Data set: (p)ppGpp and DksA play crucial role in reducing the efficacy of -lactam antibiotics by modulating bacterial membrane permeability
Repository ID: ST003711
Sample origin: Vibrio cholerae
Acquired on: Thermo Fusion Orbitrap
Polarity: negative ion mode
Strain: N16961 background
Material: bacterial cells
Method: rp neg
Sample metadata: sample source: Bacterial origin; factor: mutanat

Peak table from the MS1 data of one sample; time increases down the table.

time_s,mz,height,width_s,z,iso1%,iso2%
732,379.9222,8.8e3,30,-,-,-
732,239.9876,8.1e3,32,-,-,-
732,419.8756,7.5e3,25,-,-,-
732,498.9161,6.2e3,39,-,-,-
732,656.8128,6.1e3,11,-,-,-
732,635.2608,6.1e3,14,-,-,-
732,574.8493,5.0e3,14,-,-,-
734,400.9096,1.7e4,41,-,-,-
734,411.8822,1.3e4,46,-,-,-
734,384.8632,1.1e4,41,-,-,-
734,114.9896,9.4e3,12,-,-,-
734,666.8422,8.1e3,32,-,-,-
734,228.9029,7.2e3,32,-,-,-
734,589.8425,6.8e3,43,-,-,-
734,325.9066,6.4e3,53,-,-,-
734,588.8259,6.4e3,29,-,-,-
734,281.9248,6.3e3,41,-,-,-
734,146.9829,6.1e3,9,-,-,-
734,609.8281,5.7e3,14,-,-,-
734,595.8595,5.6e3,32,-,-,-
734,130.9575,5.5e3,67,-,-,-
734,393.8940,5.4e3,36,-,-,-
734,447.9187,5.0e3,25,-,-,-
734,458.8683,4.9e3,32,-,-,-
734,354.9573,4.6e3,13,-,-,-
735,264.9346,2.1e4,43,-,-,-
735,531.8837,1.8e4,39,-,-,-
735,374.9067,1.7e4,48,-,-,-
735,598.8549,1.3e4,37,-,-,-
735,349.9123,1.2e4,29,-,-,-
735,547.8574,1.2e4,25,-,-,-
735,521.8548,8.5e3,23,-,-,-
735,296.8905,8.1e3,50,-,-,-
735,520.8385,7.3e3,29,-,-,-
735,254.9058,6.6e3,28,-,-,-
735,604.8721,6.2e3,28,-,-,-
735,340.8996,5.6e3,75,-,-,-
735,196.9469,5.4e3,48,-,-,-
735,364.9387,5.3e3,20,-,-,-
735,187.9344,4.8e3,13,-,-,-
735,433.8730,3.7e3,12,-,-,-
737,323.9095,1.8e4,60,-,-,-
737,536.8844,1.1e4,39,-,-,-
737,459.8845,8.7e3,39,-,-,-
737,510.8816,8.1e3,50,-,-,-
737,469.8412,5.7e3,25,-,-,-
737,147.9700,4.8e3,44,-,-,-
737,364.8780,4.7e3,36,-,-,-
737,407.8710,4.5e3,34,-,-,-
737,543.8460,3.8e3,25,-,-,-
739,469.9132,1.6e4,48,-,-,-
739,520.9105,1.6e4,44,-,-,-
739,468.8970,1.5e4,36,-,-,-
739,308.9163,1.1e4,37,-,-,-
739,257.9191,7.5e3,52,-,-,-
739,184.9159,5.2e3,69,-,-,-
739,385.9391,3.9e3,21,-,-,-
739,416.8836,3.4e3,14,-,-,-
739,396.9215,3.1e3,14,-,-,-
741,582.8810,2.2e4,39,-,-,-
741,401.9257,2.2e4,57,-,-,-
741,417.8998,9.2e3,50,-,-,-
741,322.8933,9.1e3,39,-,-,-
741,526.8559,6.7e3,21,-,-,-
741,548.8738,6.1e3,30,-,-,-
741,444.8913,5.9e3,12,-,-,-
741,667.8587,5.7e3,34,-,-,-
741,728.8125,5.6e3,25,-,-,-
741,146.9876,5.1e3,25,-,-,-
741,616.8615,4.5e3,46,-,-,-
741,313.8807,4.4e3,57,-,-,-
741,502.8773,3.9e3,14,-,-,-
741,159.9862,3.8e3,23,-,-,-
741,428.8722,3.3e3,35,-,-,-
743,204.9568,1.2e4,50,-,-,-
743,588.8980,1.1e4,50,-,-,-
743,650.8684,1.1e4,37,-,-,-
743,249.9640,9.3e3,25,-,-,-
743,615.8451,7.0e3,34,-,-,-
743,390.8808,5.8e3,37,-,-,-
743,366.9024,5.4e3,25,-,-,-
743,527.8721,5.4e3,57,-,-,-
743,408.8871,5.2e3,53,-,-,-
743,367.9068,5.1e3,52,-,-,-
743,537.8285,4.9e3,16,-,-,-
743,610.6302,4.4e3,18,-,-,-
743,420.8998,4.2e3,14,-,-,-
743,329.8491,2.8e3,12,-,-,-
744,255.9220,1.4e4,55,-,-,-
744,537.9006,1.2e4,46,-,-,-
744,391.8970,1.2e4,52,-,-,-
744,485.8873,1.0e4,28,-,-,-
744,90.9950,8.3e3,21,-,-,-
744,605.8883,7.4e3,30,-,-,-
744,718.8559,6.4e3,28,-,-,-
744,578.8693,6.1e3,39,-,-,-
744,172.9578,5.4e3,46,-,-,-
744,605.8165,4.3e3,12,-,-,-
744,269.2125,4.1e3,34,-,-,-
744,179.0349,3.8e3,11,-,-,-
744,272.9123,3.3e3,12,-,-,-
744,113.0003,3.2e3,25,-,-,-
746,184.9504,1.1e4,39,-,-,-
746,145.9496,5.6e3,39,-,-,-
746,250.9649,4.1e3,36,-,-,-
746,656.8856,3.9e3,23,-,-,-
746,426.8486,3.2e3,11,-,-,-
748,170.9442,1.1e4,64,-,-,-
748,282.9410,7.6e3,67,-,-,-
748,136.8621,7.4e3,53,-,-,-
748,244.9717,6.9e3,39,-,-,-
748,365.8857,4.7e3,39,-,-,-
748,187.9343,4.6e3,32,-,-,-
748,734.8300,4.5e3,39,-,-,-
748,432.8654,4.5e3,21,-,-,-
748,339.8779,3.5e3,12,-,-,-
748,617.2247,3.4e3,61,-,-,-
748,169.0869,3.3e3,20,-,-,-
750,166.9941,6.3e3,28,-,-,-
750,621.8623,4.0e3,41,-,-,-
750,292.9869,2.9e3,16,-,-,-
751,339.8835,5.6e3,30,-,-,-
751,298.9434,4.1e3,21,-,-,-
751,186.9339,3.4e3,23,-,-,-
751,254.9392,3.0e3,16,-,-,-
751,330.8993,2.9e3,16,-,-,-
753,280.9383,1.5e4,32,-,-,-
753,553.8746,7.1e3,39,-,-,-
753,566.9034,3.2e3,27,-,-,-
755,91.0143,1.2e4,21,-,-,-
755,90.9955,1.0e4,21,-,-,-
755,201.9324,6.7e3,23,-,-,-
755,237.9562,4.0e3,25,-,-,-
755,315.9337,3.8e3,43,-,-,-
755,476.8746,3.8e3,23,-,-,-
755,315.8777,3.4e3,28,-,-,-
755,185.1183,3.2e3,28,-,-,-
755,127.0011,3.1e3,23,-,-,-
757,596.1657,7.3e3,43,-,-,-
757,181.9766,6.2e3,76,-,-,-
757,172.9413,3.8e3,23,-,-,-
757,554.8907,3.7e3,48,-,-,-
759,114.0195,4.4e3,20,-,-,-
759,136.9835,4.1e3,25,-,-,-
760,114.9897,9.2e3,21,-,-,-
760,330.9210,5.2e3,28,-,-,-
760,132.0301,4.6e3,60,-,-,-
760,507.8756,3.8e3,16,-,-,-
760,88.9879,3.8e3,32,-,-,-
762,202.9609,6.1e3,30,-,-,-
762,126.9791,4.2e3,30,-,-,-
762,511.8530,3.8e3,21,-,-,-
764,595.6639,1.4e4,80,-,-,-
764,215.0099,3.9e3,16,-,-,-
766,114.9897,7.6e3,43,-,-,-
766,91.2348,5.6e3,30,-,-,-
766,222.9502,3.9e3,51,-,-,-
767,235.9088,4.1e3,16,-,-,-
767,593.8542,2.8e3,19,-,-,-
769,136.8630,1.7e4,55,-,-,-
769,270.9710,1.4e4,52,-,-,-
769,177.9570,1.2e4,80,-,-,-
769,242.9760,9.4e3,44,-,-,-
769,193.9520,3.6e3,28,-,-,-
769,387.8765,3.2e3,14,-,-,-
769,142.9750,3.1e3,25,-,-,-
771,433.8718,3.5e3,14,-,-,-
771,130.9790,3.3e3,27,-,-,-
773,232.9445,4.1e3,14,-,-,-
773,452.8503,3.3e3,9,-,-,-
773,289.9343,3.3e3,12,-,-,-
773,232.9351,3.2e3,35,-,-,-
774,141.0192,4.0e3,18,-,-,-
774,204.9934,4.0e3,32,-,-,-
776,578.8691,3.8e3,14,-,-,-
776,173.1183,3.7e3,28,-,-,-
776,444.8906,3.3e3,18,-,-,-
776,209.9836,2.9e3,16,-,-,-
778,482.8997,5.5e3,48,-,-,-
778,164.9984,4.8e3,48,-,-,-
778,199.0976,4.0e3,34,-,-,-
778,143.1076,3.8e3,41,-,-,-
778,146.9875,3.5e3,30,-,-,-
778,524.6268,3.2e3,16,-,-,-
780,177.0404,4.5e3,50,-,-,-
780,269.8452,4.3e3,12,-,-,-
780,171.8316,4.1e3,23,-,-,-
780,392.9303,3.5e3,16,-,-,-
782,90.9927,1.7e4,46,-,-,-
782,507.8760,4.0e3,12,-,-,-
783,418.8893,3.9e3,16,-,-,-
783,456.8788,3.0e3,18,-,-,-
785,406.9034,5.9e3,30,-,-,-
785,203.9367,4.5e3,19,-,-,-
785,318.9298,4.4e3,30,-,-,-
785,435.8573,4.2e3,16,-,-,-
785,169.0870,3.5e3,12,-,-,-
785,440.9118,3.2e3,23,-,-,-
787,320.9534,5.8e3,41,-,-,-
787,149.0242,4.8e3,44,-,-,-
787,380.9003,2.7e3,11,-,-,-
787,284.9248,2.5e3,16,-,-,-
789,460.8560,5.0e3,51,-,-,-
789,348.9283,3.8e3,29,-,-,-
789,152.9253,3.8e3,43,-,-,-
790,200.9653,5.1e3,30,-,-,-
790,286.9189,4.8e3,52,-,-,-
790,139.0035,2.9e3,18,-,-,-
792,90.9952,1.1e4,25,-,-,-
792,260.9322,3.2e3,11,-,-,-
792,396.9069,3.2e3,16,-,-,-
794,359.9380,3.8e3,11,-,-,-
794,416.8473,3.8e3,18,-,-,-
794,238.9571,2.8e3,11,-,-,-
796,102.0195,2.3e4,75,-,-,-
796,91.0114,1.1e4,46,-,-,-
796,88.0119,3.7e3,16,-,-,-
796,334.8803,3.3e3,9,-,-,-
796,213.8733,2.7e3,16,-,-,-
796,378.8967,2.6e3,14,-,-,-
798,185.8656,1.8e4,11,-,-,-
798,307.8562,1.8e4,7,-,-,-
798,191.8551,1.8e4,7,-,-,-
798,188.9331,1.7e4,7,-,-,-
798,241.8991,1.7e4,13,-,-,-
798,224.9089,1.7e4,9,-,-,-
798,275.9062,1.6e4,7,-,-,-
798,136.9096,1.6e4,13,-,-,-
798,163.9287,1.5e4,13,-,-,-
798,320.8865,1.4e4,7,-,-,-
798,103.9200,1.4e4,7,-,-,-
798,172.8678,1.4e4,7,-,-,-
798,182.8966,1.4e4,13,-,-,-
798,141.8680,1.4e4,9,-,-,-
798,199.8869,1.2e4,6,-,-,-
798,316.8746,1.1e4,11,-,-,-
798,126.8808,8.9e3,13,-,-,-
798,153.8999,8.4e3,11,-,-,-
798,159.8785,7.8e3,7,-,-,-
798,123.9463,7.5e3,9,-,-,-
798,384.8624,6.9e3,18,-,-,-
798,388.8742,5.1e3,22,-,-,-
798,262.9118,3.0e3,32,-,-,-
800,90.9526,3.2e3,11,-,-,-
800,95.0249,3.2e3,27,-,-,-
801,91.0143,1.4e4,14,-,-,-
801,74.0245,4.1e3,41,-,-,-
801,183.0662,3.4e3,13,-,-,-
801,127.0019,2.6e3,30,-,-,-
803,208.9365,1.0e4,14,-,-,-
803,366.9114,5.5e3,60,-,-,-
803,145.9496,2.9e3,18,-,-,-
803,554.8907,2.8e3,25,-,-,-
803,142.9750,2.6e3,9,-,-,-
805,76.0119,3.9e3,14,-,-,-
807,196.9439,1.4e4,57,-,-,-
807,136.8629,1.2e4,16,-,-,-
807,236.9365,4.0e3,18,-,-,-
807,354.9454,3.9e3,25,-,-,-
807,187.9344,3.2e3,12,-,-,-
808,174.8285,4.5e3,18,-,-,-
808,172.9578,3.5e3,14,-,-,-
808,238.9571,2.7e3,27,-,-,-
808,298.9435,2.6e3,32,-,-,-
810,362.9347,4.1e3,66,-,-,-
810,280.9414,3.6e3,11,-,-,-
812,232.8587,4.7e3,25,-,-,-
812,530.8672,4.5e3,16,-,-,-
812,459.8755,3.6e3,27,-,-,-
814,171.8319,4.8e3,36,-,-,-
814,377.0055,4.1e3,12,-,-,-
814,115.0147,3.9e3,76,-,-,-
814,112.0402,3.7e3,14,-,-,-
814,112.0038,3.0e3,25,-,-,-
814,113.0002,2.5e3,18,-,-,-
814,139.0399,2.5e3,14,-,-,-
814,306.9433,2.5e3,12,-,-,-
816,208.9365,8.5e3,14,-,-,-
816,306.9448,2.9e3,18,-,-,-
817,468.8970,3.2e3,12,-,-,-
817,280.9397,3.1e3,19,-,-,-
819,222.9848,3.2e3,11,-,-,-
821,650.8683,3.1e3,21,-,-,-
821,426.0227,2.3e3,11,-,-,-
823,338.9165,4.8e3,32,-,-,-
823,285.9431,3.4e3,12,-,-,-
824,146.9319,3.4e3,23,-,-,-
824,278.9029,2.7e3,14,-,-,-
826,408.8871,3.6e3,9,-,-,-
826,316.8748,3.2e3,14,-,-,-
831,203.8444,3.2e3,30,-,-,-
831,431.9021,2.6e3,16,-,-,-
